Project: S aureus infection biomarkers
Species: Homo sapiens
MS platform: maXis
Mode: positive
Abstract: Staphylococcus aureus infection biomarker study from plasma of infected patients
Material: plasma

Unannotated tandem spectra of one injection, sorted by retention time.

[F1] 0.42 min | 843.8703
187.080 Th, 2
203.052 Th, 6
254.824 Th, 1
516.880 Th, 2
528.878 Th, 5
542.888 Th, 3
543.890 Th, 1
566.070 Th, 2
602.913 Th, 23
603.925 Th, 2
693.971 Th, 6
715.932 Th, 2
728.802 Th, 3
843.868 Th, 100

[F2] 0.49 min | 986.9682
449.025 Th, 16
466.053 Th, 11
560.904 Th, 12
602.911 Th, 47
607.912 Th, 9
639.758 Th, 15
652.974 Th, 17
656.788 Th, 17
730.819 Th, 19
803.876 Th, 100
804.876 Th, 22
821.891 Th, 27
822.900 Th, 9
843.869 Th, 14

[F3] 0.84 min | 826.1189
144.076 Th, 1
146.062 Th, 3
159.090 Th, 1
188.071 Th, 48
189.072 Th, 4
203.054 Th, 1
205.098 Th, 9
206.101 Th, 2
540.006 Th, 3
621.802 Th, 1
622.029 Th, 100
623.032 Th, 14
624.031 Th, 2

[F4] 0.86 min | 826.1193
146.060 Th, 5
159.093 Th, 2
188.070 Th, 45
189.073 Th, 6
203.054 Th, 1
205.096 Th, 9
206.099 Th, 1
539.999 Th, 2
621.929 Th, 3
622.029 Th, 100
623.030 Th, 14
624.033 Th, 3

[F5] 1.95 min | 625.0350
331.954 Th, 3
351.960 Th, 2
393.969 Th, 5
413.982 Th, 2
415.973 Th, 3
455.988 Th, 3
475.991 Th, 4
477.991 Th, 7
540.006 Th, 16
541.005 Th, 4
558.018 Th, 5
559.021 Th, 2
622.029 Th, 100
623.031 Th, 31

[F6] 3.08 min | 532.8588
110.071 Th, 54
129.103 Th, 17
155.081 Th, 19
172.062 Th, 22
181.063 Th, 51
189.087 Th, 17
199.073 Th, 44
215.140 Th, 28
217.083 Th, 100
222.088 Th, 16
225.097 Th, 21
236.067 Th, 24
239.111 Th, 17
253.093 Th, 34

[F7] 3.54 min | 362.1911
124.008 Th, 87
132.106 Th, 92
244.998 Th, 98
251.082 Th, 100
359.168 Th, 87

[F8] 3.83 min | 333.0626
210.096 Th, 9
212.100 Th, 15
213.100 Th, 33
225.072 Th, 11
226.072 Th, 37
227.080 Th, 10
227.119 Th, 24
229.096 Th, 18
240.089 Th, 16
241.097 Th, 100
242.099 Th, 11
255.114 Th, 20
257.129 Th, 7
283.104 Th, 14

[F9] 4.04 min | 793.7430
169.103 Th, 11
169.133 Th, 21
183.149 Th, 29
185.057 Th, 18
211.146 Th, 30
213.087 Th, 100
284.126 Th, 30
328.111 Th, 18
339.205 Th, 46
443.142 Th, 16
514.172 Th, 34
515.181 Th, 12
763.911 Th, 15
764.430 Th, 21

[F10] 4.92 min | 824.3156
84.083 Th, 11
110.072 Th, 21
120.082 Th, 69
129.069 Th, 14
129.102 Th, 17
130.068 Th, 9
136.078 Th, 12
159.090 Th, 35
165.049 Th, 9
187.074 Th, 9
207.112 Th, 100
227.103 Th, 15
235.107 Th, 46
310.173 Th, 13

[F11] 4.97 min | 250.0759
115.055 Th, 6
128.061 Th, 7
141.068 Th, 6
142.077 Th, 7
152.062 Th, 7
153.069 Th, 17
154.078 Th, 23
155.085 Th, 13
158.073 Th, 28
169.065 Th, 7
170.072 Th, 47
171.078 Th, 10
185.096 Th, 100
186.097 Th, 18

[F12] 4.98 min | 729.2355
120.081 Th, 6
159.092 Th, 4
269.049 Th, 5
278.048 Th, 5
287.058 Th, 5
305.066 Th, 7
323.079 Th, 64
324.079 Th, 8
341.094 Th, 4
499.142 Th, 34
500.146 Th, 13
517.153 Th, 100
518.155 Th, 32
519.160 Th, 6

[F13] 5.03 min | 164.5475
89.038 Th, 3
115.055 Th, 15
128.062 Th, 9
139.053 Th, 4
141.069 Th, 8
150.049 Th, 2
151.053 Th, 2
152.063 Th, 100
155.054 Th, 2

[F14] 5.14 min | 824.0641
102.053 Th, 10
110.072 Th, 16
120.081 Th, 76
129.101 Th, 32
130.063 Th, 19
159.092 Th, 42
162.094 Th, 18
207.113 Th, 100
208.111 Th, 17
216.103 Th, 11
235.107 Th, 29
244.095 Th, 13
310.178 Th, 15
315.132 Th, 16

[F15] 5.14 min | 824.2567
86.094 Th, 9
110.073 Th, 15
120.080 Th, 45
129.102 Th, 29
133.058 Th, 8
159.086 Th, 17
187.066 Th, 12
201.088 Th, 12
207.112 Th, 100
208.116 Th, 12
227.101 Th, 12
235.106 Th, 39
244.089 Th, 8
382.181 Th, 9

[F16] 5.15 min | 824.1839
110.072 Th, 18
120.081 Th, 72
129.100 Th, 29
130.066 Th, 19
136.076 Th, 23
141.067 Th, 14
159.093 Th, 25
162.093 Th, 13
207.114 Th, 100
208.114 Th, 12
227.104 Th, 15
235.106 Th, 29
244.094 Th, 15
297.118 Th, 14

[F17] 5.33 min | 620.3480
289.944 Th, 6
291.936 Th, 7
331.953 Th, 11
351.956 Th, 8
393.971 Th, 19
413.978 Th, 16
415.972 Th, 16
455.987 Th, 21
457.980 Th, 10
475.995 Th, 21
477.989 Th, 38
540.007 Th, 100
541.009 Th, 9
558.018 Th, 35

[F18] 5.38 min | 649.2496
129.100 Th, 8
159.080 Th, 4
173.103 Th, 4
222.076 Th, 4
241.130 Th, 6
282.140 Th, 9
299.140 Th, 100
300.142 Th, 21
301.117 Th, 7
326.123 Th, 11
428.157 Th, 16
518.194 Th, 5
649.251 Th, 14

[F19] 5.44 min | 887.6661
110.072 Th, 12
120.081 Th, 48
136.076 Th, 19
159.092 Th, 15
160.095 Th, 14
162.095 Th, 12
173.127 Th, 14
187.068 Th, 12
207.112 Th, 100
208.117 Th, 17
235.108 Th, 60
310.180 Th, 13
355.194 Th, 13
364.166 Th, 12

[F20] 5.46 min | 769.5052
110.072 Th, 13
120.081 Th, 55
129.104 Th, 15
136.075 Th, 14
159.091 Th, 22
184.075 Th, 24
207.111 Th, 81
208.114 Th, 9
227.102 Th, 10
235.106 Th, 25
355.200 Th, 12
376.258 Th, 92
377.265 Th, 14
398.241 Th, 100

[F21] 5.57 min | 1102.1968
120.081 Th, 37
129.101 Th, 11
130.050 Th, 19
136.076 Th, 31
147.076 Th, 33
216.102 Th, 17
248.124 Th, 48
270.148 Th, 19
398.204 Th, 24
399.197 Th, 12
416.213 Th, 100
417.222 Th, 18
440.214 Th, 28
702.345 Th, 22

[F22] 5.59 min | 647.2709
205.101 Th, 6
207.112 Th, 5
255.113 Th, 9
286.135 Th, 6
299.139 Th, 100
300.142 Th, 20
301.121 Th, 8
313.153 Th, 4
326.123 Th, 5
327.133 Th, 10
413.172 Th, 5
441.164 Th, 7
443.177 Th, 11
647.272 Th, 19

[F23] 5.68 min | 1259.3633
147.079 Th, 16
169.098 Th, 9
201.124 Th, 11
212.106 Th, 8
215.141 Th, 8
248.126 Th, 30
249.127 Th, 10
270.122 Th, 10
270.148 Th, 9
398.211 Th, 16
416.212 Th, 100
417.217 Th, 22
440.220 Th, 17
595.258 Th, 9

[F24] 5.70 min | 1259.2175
120.081 Th, 12
129.102 Th, 13
136.078 Th, 8
169.096 Th, 13
216.095 Th, 8
248.125 Th, 42
270.144 Th, 15
398.201 Th, 20
416.212 Th, 100
417.218 Th, 23
437.194 Th, 8
440.215 Th, 14
544.268 Th, 9
702.346 Th, 9

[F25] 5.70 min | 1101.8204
120.081 Th, 49
130.051 Th, 15
136.075 Th, 53
147.077 Th, 21
216.098 Th, 14
230.113 Th, 15
248.126 Th, 49
270.147 Th, 15
398.204 Th, 17
416.212 Th, 100
417.215 Th, 30
437.196 Th, 15
440.215 Th, 34
702.340 Th, 16

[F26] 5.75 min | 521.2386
147.085 Th, 7
184.074 Th, 46
185.071 Th, 8
193.122 Th, 27
231.134 Th, 9
257.116 Th, 8
257.149 Th, 8
271.132 Th, 13
271.201 Th, 8
299.201 Th, 53
300.202 Th, 18
327.197 Th, 100
328.200 Th, 16
345.206 Th, 6

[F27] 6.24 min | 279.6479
86.099 Th, 11
104.107 Th, 28
124.999 Th, 38
136.932 Th, 18
154.943 Th, 17
162.949 Th, 19
172.953 Th, 20
180.958 Th, 14
181.027 Th, 21
184.073 Th, 100
190.965 Th, 24
198.967 Th, 16
216.979 Th, 31
240.101 Th, 22

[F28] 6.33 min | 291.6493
104.107 Th, 36
112.991 Th, 13
124.999 Th, 21
131.001 Th, 10
136.932 Th, 18
149.011 Th, 10
154.945 Th, 14
172.954 Th, 9
180.956 Th, 13
184.074 Th, 100
190.964 Th, 33
198.970 Th, 30
216.981 Th, 35
228.982 Th, 22

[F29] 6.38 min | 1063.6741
104.107 Th, 50
184.074 Th, 67
185.077 Th, 5
483.251 Th, 26
484.270 Th, 7
502.327 Th, 11
520.339 Th, 100
521.343 Th, 27
522.349 Th, 6
542.322 Th, 46
543.328 Th, 21
544.341 Th, 85
545.346 Th, 22
1063.663 Th, 15

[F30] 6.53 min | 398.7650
109.100 Th, 9
124.997 Th, 10
163.015 Th, 21
166.067 Th, 8
180.961 Th, 8
184.074 Th, 23
216.981 Th, 12
313.210 Th, 16
319.197 Th, 20
331.217 Th, 16
337.208 Th, 100
338.215 Th, 15
355.220 Th, 8
356.223 Th, 7

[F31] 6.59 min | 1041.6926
104.108 Th, 29
184.074 Th, 53
459.255 Th, 3
478.330 Th, 6
496.343 Th, 100
497.346 Th, 26
498.352 Th, 4
518.324 Th, 9
528.347 Th, 4
544.340 Th, 5
546.359 Th, 93
547.363 Th, 25
548.366 Th, 5
1041.698 Th, 12

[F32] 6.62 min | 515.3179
104.107 Th, 50
146.983 Th, 21
162.949 Th, 6
181.027 Th, 6
184.077 Th, 12
210.966 Th, 5
228.985 Th, 6
240.104 Th, 7
313.277 Th, 25
337.214 Th, 6
415.228 Th, 9
419.258 Th, 5
459.205 Th, 11
459.251 Th, 100

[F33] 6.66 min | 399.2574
124.999 Th, 11
163.020 Th, 17
184.076 Th, 26
199.076 Th, 8
216.983 Th, 7
313.211 Th, 15
319.196 Th, 29
320.197 Th, 6
331.219 Th, 20
335.192 Th, 5
337.208 Th, 100
338.210 Th, 26
339.214 Th, 7
355.216 Th, 5

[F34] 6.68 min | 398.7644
86.097 Th, 11
125.003 Th, 12
163.016 Th, 30
181.027 Th, 11
184.075 Th, 26
313.215 Th, 6
317.192 Th, 6
319.197 Th, 42
320.199 Th, 12
331.220 Th, 9
332.222 Th, 5
337.208 Th, 100
338.210 Th, 22
355.218 Th, 7

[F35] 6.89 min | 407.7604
125.000 Th, 25
163.016 Th, 19
170.999 Th, 11
184.041 Th, 9
184.075 Th, 100
185.078 Th, 10
187.003 Th, 13
189.007 Th, 9
262.253 Th, 15
263.261 Th, 10
264.273 Th, 15
333.152 Th, 9
334.168 Th, 12
335.166 Th, 14

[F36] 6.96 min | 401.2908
86.098 Th, 6
124.999 Th, 15
163.017 Th, 19
181.026 Th, 10
184.075 Th, 29
216.980 Th, 5
295.193 Th, 5
313.206 Th, 8
319.194 Th, 37
320.203 Th, 9
331.214 Th, 7
337.207 Th, 100
338.209 Th, 30
339.215 Th, 6

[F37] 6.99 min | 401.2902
125.001 Th, 12
163.014 Th, 20
181.028 Th, 7
184.075 Th, 13
216.981 Th, 11
262.258 Th, 10
313.210 Th, 9
319.196 Th, 35
320.196 Th, 15
331.217 Th, 15
337.206 Th, 100
338.210 Th, 39
339.214 Th, 5
355.216 Th, 5

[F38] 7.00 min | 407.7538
125.000 Th, 17
163.017 Th, 17
170.998 Th, 7
176.990 Th, 11
184.074 Th, 100
185.008 Th, 9
189.010 Th, 9
213.024 Th, 7
239.061 Th, 10
262.256 Th, 13
264.269 Th, 15
333.166 Th, 8
334.178 Th, 7
335.161 Th, 8

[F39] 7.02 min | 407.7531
125.001 Th, 17
163.016 Th, 24
170.999 Th, 7
174.989 Th, 7
184.075 Th, 100
185.028 Th, 6
185.081 Th, 7
189.007 Th, 15
258.001 Th, 6
262.254 Th, 18
264.270 Th, 21
333.159 Th, 9
335.167 Th, 12
351.166 Th, 6

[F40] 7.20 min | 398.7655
125.000 Th, 10
163.016 Th, 22
181.028 Th, 7
184.074 Th, 18
216.982 Th, 5
313.206 Th, 13
319.195 Th, 35
320.200 Th, 8
331.220 Th, 8
337.145 Th, 4
337.206 Th, 100
338.211 Th, 26
339.214 Th, 7
355.225 Th, 4

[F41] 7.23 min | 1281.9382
104.108 Th, 5
184.074 Th, 100
185.077 Th, 5
506.363 Th, 2
524.374 Th, 47
525.378 Th, 13
526.381 Th, 2
538.393 Th, 1
758.573 Th, 41
759.577 Th, 18
760.580 Th, 4
772.583 Th, 1
1281.939 Th, 16

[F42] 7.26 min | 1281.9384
104.108 Th, 6
184.074 Th, 100
185.078 Th, 6
506.363 Th, 2
524.373 Th, 45
525.376 Th, 13
526.384 Th, 2
538.389 Th, 1
758.574 Th, 36
759.577 Th, 17
760.580 Th, 4
1281.937 Th, 11

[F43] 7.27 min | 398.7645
125.000 Th, 12
132.077 Th, 10
163.017 Th, 17
181.026 Th, 8
184.076 Th, 21
216.981 Th, 6
262.258 Th, 4
313.207 Th, 12
319.197 Th, 40
320.196 Th, 5
331.218 Th, 6
337.207 Th, 100
338.210 Th, 19
355.217 Th, 7

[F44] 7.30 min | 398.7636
86.100 Th, 3
125.000 Th, 10
132.078 Th, 8
163.015 Th, 15
180.959 Th, 3
181.026 Th, 5
184.074 Th, 18
313.211 Th, 6
319.194 Th, 27
320.199 Th, 6
331.216 Th, 9
337.206 Th, 100
338.209 Th, 16
355.220 Th, 7

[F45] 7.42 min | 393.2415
98.986 Th, 14
124.996 Th, 8
155.009 Th, 14
156.014 Th, 5
184.074 Th, 100
185.083 Th, 5
198.197 Th, 5
229.159 Th, 5
236.239 Th, 33
262.253 Th, 16
264.271 Th, 17
265.275 Th, 6
321.221 Th, 6
337.205 Th, 6

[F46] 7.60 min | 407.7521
86.098 Th, 10
125.001 Th, 30
163.016 Th, 29
170.997 Th, 8
174.991 Th, 11
184.075 Th, 100
185.013 Th, 9
185.077 Th, 8
189.007 Th, 22
203.023 Th, 9
215.023 Th, 9
258.005 Th, 8
262.252 Th, 12
264.272 Th, 16

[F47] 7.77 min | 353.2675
86.098 Th, 6
124.994 Th, 6
131.005 Th, 6
184.048 Th, 8
184.074 Th, 100
185.035 Th, 4
185.078 Th, 11
264.271 Th, 56
265.275 Th, 11
313.208 Th, 10
314.210 Th, 8
331.218 Th, 15
332.217 Th, 6
353.270 Th, 15

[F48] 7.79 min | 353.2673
86.095 Th, 5
98.984 Th, 5
125.001 Th, 15
149.010 Th, 4
167.025 Th, 2
184.074 Th, 100
185.080 Th, 3
223.052 Th, 4
264.269 Th, 30
265.267 Th, 8
313.207 Th, 2
331.214 Th, 6
332.218 Th, 3
353.265 Th, 6

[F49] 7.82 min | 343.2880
86.098 Th, 4
93.071 Th, 3
96.081 Th, 4
98.982 Th, 4
107.083 Th, 5
125.001 Th, 21
184.075 Th, 100
185.076 Th, 3
191.056 Th, 3
256.265 Th, 3
264.268 Th, 67
265.272 Th, 7

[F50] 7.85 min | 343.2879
86.097 Th, 5
93.075 Th, 2
94.073 Th, 2
98.985 Th, 4
104.104 Th, 3
125.000 Th, 21
184.040 Th, 3
184.074 Th, 100
185.076 Th, 4
256.265 Th, 6
264.269 Th, 31
265.274 Th, 7
327.231 Th, 2

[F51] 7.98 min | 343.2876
86.080 Th, 1
86.098 Th, 5
98.985 Th, 3
104.105 Th, 3
109.103 Th, 2
121.103 Th, 1
125.000 Th, 23
125.994 Th, 1
184.074 Th, 100
185.077 Th, 7
236.239 Th, 1
264.270 Th, 46
265.275 Th, 11

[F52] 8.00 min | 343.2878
86.099 Th, 5
96.082 Th, 1
98.986 Th, 4
123.084 Th, 1
125.001 Th, 24
184.074 Th, 100
185.079 Th, 4
186.085 Th, 1
236.235 Th, 1
247.239 Th, 1
256.251 Th, 2
264.270 Th, 52
265.270 Th, 7
266.270 Th, 1

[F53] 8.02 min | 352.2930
82.065 Th, 2
86.096 Th, 4
98.983 Th, 2
104.108 Th, 1
125.001 Th, 16
184.074 Th, 100
185.077 Th, 6
236.235 Th, 2
256.263 Th, 3
264.269 Th, 60
265.274 Th, 13

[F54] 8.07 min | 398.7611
86.099 Th, 5
125.000 Th, 13
163.017 Th, 4
184.074 Th, 100
185.077 Th, 4
208.027 Th, 3
256.008 Th, 4
258.006 Th, 4
264.266 Th, 6
272.990 Th, 5
273.020 Th, 4
274.002 Th, 3
319.194 Th, 4
337.206 Th, 13

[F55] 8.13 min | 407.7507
86.097 Th, 10
125.000 Th, 17
163.017 Th, 22
171.002 Th, 5
174.991 Th, 7
184.074 Th, 100
187.006 Th, 5
189.006 Th, 10
199.026 Th, 9
203.024 Th, 9
258.006 Th, 5
262.258 Th, 6
264.271 Th, 21
334.180 Th, 5

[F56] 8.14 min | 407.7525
86.097 Th, 6
125.001 Th, 18
140.989 Th, 6
163.016 Th, 16
172.991 Th, 6
174.992 Th, 10
176.983 Th, 7
181.026 Th, 7
184.074 Th, 100
185.077 Th, 11
189.007 Th, 20
256.029 Th, 6
262.253 Th, 7
264.269 Th, 24

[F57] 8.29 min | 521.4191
104.109 Th, 6
149.049 Th, 6
151.073 Th, 11
167.076 Th, 7
184.073 Th, 100
185.077 Th, 7
195.067 Th, 7
213.076 Th, 8
223.061 Th, 8
241.072 Th, 6
251.135 Th, 10
264.278 Th, 7
273.022 Th, 6
467.263 Th, 12

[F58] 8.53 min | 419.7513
125.000 Th, 21
130.999 Th, 11
140.987 Th, 20
158.996 Th, 12
163.017 Th, 40
181.026 Th, 17
184.075 Th, 100
184.988 Th, 11
185.015 Th, 20
189.006 Th, 20
191.004 Th, 10
209.008 Th, 11
217.026 Th, 12
223.024 Th, 13

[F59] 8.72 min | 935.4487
89.064 Th, 3
145.068 Th, 7
147.046 Th, 11
148.048 Th, 4
184.078 Th, 9
189.096 Th, 9
191.076 Th, 8
192.075 Th, 3
201.122 Th, 3
235.096 Th, 3
263.236 Th, 3
299.070 Th, 3
305.987 Th, 6
935.451 Th, 100

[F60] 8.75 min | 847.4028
86.096 Th, 2
89.061 Th, 1
145.070 Th, 2
147.046 Th, 4
148.050 Th, 1
184.074 Th, 100
185.079 Th, 5
189.093 Th, 1
191.075 Th, 2
305.976 Th, 1
847.396 Th, 49

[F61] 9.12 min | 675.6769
97.102 Th, 6
111.080 Th, 5
135.119 Th, 7
149.131 Th, 6
163.149 Th, 5
184.074 Th, 100
185.077 Th, 10
198.186 Th, 4
303.305 Th, 13
304.309 Th, 4
321.314 Th, 16
322.323 Th, 6
338.342 Th, 49
339.347 Th, 16

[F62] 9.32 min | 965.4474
145.067 Th, 11
147.049 Th, 45
166.091 Th, 9
175.098 Th, 9
177.113 Th, 11
184.072 Th, 10
188.103 Th, 7
189.100 Th, 21
191.076 Th, 13
225.046 Th, 12
349.183 Th, 9
569.318 Th, 9
701.391 Th, 8
965.447 Th, 100

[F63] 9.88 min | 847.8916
77.009 Th, 8
89.052 Th, 10
133.069 Th, 7
133.091 Th, 16
145.065 Th, 10
147.048 Th, 34
149.046 Th, 7
184.074 Th, 100
225.043 Th, 8
299.061 Th, 12
356.082 Th, 8
360.025 Th, 8
481.252 Th, 13
847.894 Th, 30

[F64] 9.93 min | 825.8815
145.068 Th, 4
147.045 Th, 18
166.094 Th, 5
184.074 Th, 100
185.075 Th, 5
186.080 Th, 5
189.095 Th, 7
191.073 Th, 14
225.043 Th, 7
240.110 Th, 4
249.078 Th, 5
299.059 Th, 6
773.492 Th, 5
825.880 Th, 11

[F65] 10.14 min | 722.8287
133.099 Th, 6
147.045 Th, 9
184.037 Th, 8
184.075 Th, 100
239.094 Th, 4
243.215 Th, 5
283.170 Th, 5
578.527 Th, 10
579.517 Th, 8
722.818 Th, 15

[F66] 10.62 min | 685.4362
685.241 Th, 2
685.337 Th, 5
685.437 Th, 100

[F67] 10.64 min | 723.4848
184.074 Th, 7
439.203 Th, 11
440.200 Th, 3
495.267 Th, 64
496.268 Th, 17
551.329 Th, 39
552.336 Th, 24
607.391 Th, 46
608.397 Th, 18
609.401 Th, 4
663.450 Th, 17
664.459 Th, 8
685.438 Th, 100
686.442 Th, 24

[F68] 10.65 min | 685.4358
685.312 Th, 2
685.436 Th, 100

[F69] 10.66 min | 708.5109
439.202 Th, 17
495.267 Th, 100
496.269 Th, 28
497.280 Th, 4
551.328 Th, 86
552.331 Th, 43
553.345 Th, 5
607.392 Th, 78
608.395 Th, 30
609.391 Th, 5
639.496 Th, 5
663.452 Th, 42
664.464 Th, 13
665.462 Th, 4

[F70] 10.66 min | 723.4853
439.202 Th, 10
495.266 Th, 69
496.268 Th, 19
497.282 Th, 3
551.327 Th, 64
552.329 Th, 20
553.343 Th, 4
607.392 Th, 49
608.395 Th, 17
609.393 Th, 3
663.453 Th, 25
664.458 Th, 11
685.435 Th, 100
686.441 Th, 23

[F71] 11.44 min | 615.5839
309.171 Th, 4
615.584 Th, 100

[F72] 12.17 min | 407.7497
86.096 Th, 16
125.000 Th, 43
131.000 Th, 13
163.015 Th, 70
170.996 Th, 16
174.991 Th, 30
181.025 Th, 16
184.073 Th, 100
185.009 Th, 26
189.006 Th, 49
191.002 Th, 20
199.027 Th, 15
203.021 Th, 16
335.166 Th, 20

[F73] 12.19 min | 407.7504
86.096 Th, 17
125.000 Th, 45
131.000 Th, 17
140.984 Th, 19
157.016 Th, 22
163.016 Th, 81
174.990 Th, 28
181.026 Th, 24
184.073 Th, 100
185.010 Th, 28
189.006 Th, 49
191.002 Th, 23
333.149 Th, 17
335.166 Th, 33

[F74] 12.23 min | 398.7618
115.962 Th, 6
125.000 Th, 18
163.016 Th, 25
181.028 Th, 6
184.074 Th, 28
313.205 Th, 13
319.194 Th, 40
320.198 Th, 6
321.210 Th, 7
331.216 Th, 22
337.205 Th, 100
338.207 Th, 22
339.220 Th, 38
340.224 Th, 7

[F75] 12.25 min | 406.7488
86.098 Th, 14
125.000 Th, 45
163.016 Th, 78
181.028 Th, 16
184.074 Th, 59
255.073 Th, 17
256.005 Th, 18
333.150 Th, 44
334.160 Th, 18
335.167 Th, 100
337.194 Th, 14
351.164 Th, 18
353.179 Th, 20
355.198 Th, 18

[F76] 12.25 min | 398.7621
86.096 Th, 9
115.961 Th, 12
124.998 Th, 11
133.969 Th, 11
163.017 Th, 27
184.074 Th, 14
216.981 Th, 8
313.204 Th, 14
319.194 Th, 35
321.210 Th, 11
331.215 Th, 22
337.205 Th, 100
338.208 Th, 25
339.222 Th, 27

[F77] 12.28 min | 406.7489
98.987 Th, 14
125.001 Th, 40
163.016 Th, 55
181.027 Th, 29
184.072 Th, 63
256.002 Th, 18
327.167 Th, 12
331.139 Th, 17
333.154 Th, 58
335.165 Th, 100
336.170 Th, 27
351.158 Th, 14
353.182 Th, 18
355.189 Th, 16

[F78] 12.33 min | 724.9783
582.015 Th, 17
602.021 Th, 9
637.936 Th, 4
663.947 Th, 6
681.961 Th, 14
683.954 Th, 31
685.948 Th, 8
701.962 Th, 100
702.968 Th, 14
703.962 Th, 44
704.959 Th, 5
711.955 Th, 19
713.957 Th, 12
724.979 Th, 5
